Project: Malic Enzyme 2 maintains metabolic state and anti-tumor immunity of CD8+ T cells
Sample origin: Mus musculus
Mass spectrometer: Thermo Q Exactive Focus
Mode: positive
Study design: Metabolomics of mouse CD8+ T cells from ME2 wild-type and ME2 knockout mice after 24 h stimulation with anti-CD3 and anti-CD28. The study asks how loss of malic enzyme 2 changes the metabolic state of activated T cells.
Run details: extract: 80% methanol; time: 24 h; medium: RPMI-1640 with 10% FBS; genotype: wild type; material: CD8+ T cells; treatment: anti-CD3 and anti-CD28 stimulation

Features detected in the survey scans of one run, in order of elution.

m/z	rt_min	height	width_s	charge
535.797	14.59	6.8e5	6	-
775.715	14.59	6.8e5	5	-
617.758	14.59	6.4e5	6	-
922.638	14.59	6.4e5	3	-
595.777	14.59	5.8e5	5	-
873.691	14.59	5.6e5	3	-
183.974	14.59	5.5e5	6	-
646.769	14.59	5.0e5	3	-
142.971	14.59	3.9e5	6	-
82.527	14.59	3.6e5	5	-
748.665	14.61	1.6e5	9	-
750.730	14.61	2.3e6	7	-
772.711	14.61	1.8e6	7	-
450.018	14.61	1.8e6	7	-
608.789	14.61	1.7e6	7	-
166.934	14.61	1.7e6	10	-
652.753	14.61	1.5e6	6	-
830.670	14.61	1.4e6	5	-
488.830	14.61	1.3e6	7	-
144.952	14.61	1.2e6	11	-
142.944	14.61	1.1e6	7	-
677.738	14.61	1.1e6	5	-
550.782	14.61	1.1e6	5	-
892.669	14.61	1.0e6	5	-
240.916	14.61	9.5e5	11	-
557.779	14.61	9.5e5	6	-
736.735	14.61	9.4e5	7	-
606.768	14.61	9.1e5	6	-
406.852	14.61	8.9e5	7	-
655.756	14.61	8.1e5	5	-
386.837	14.61	7.1e5	7	-
308.875	14.61	6.6e5	6	-
870.688	14.61	6.5e5	5	-
857.676	14.61	6.3e5	5	-
739.782	14.61	2.5e5	2	-
743.684	14.61	1.7e5	4	-
486.851	14.63	2.4e6	7	-
350.834	14.63	2.1e6	8	-
254.899	14.63	2.0e6	13	-
630.771	14.63	1.9e6	7	-
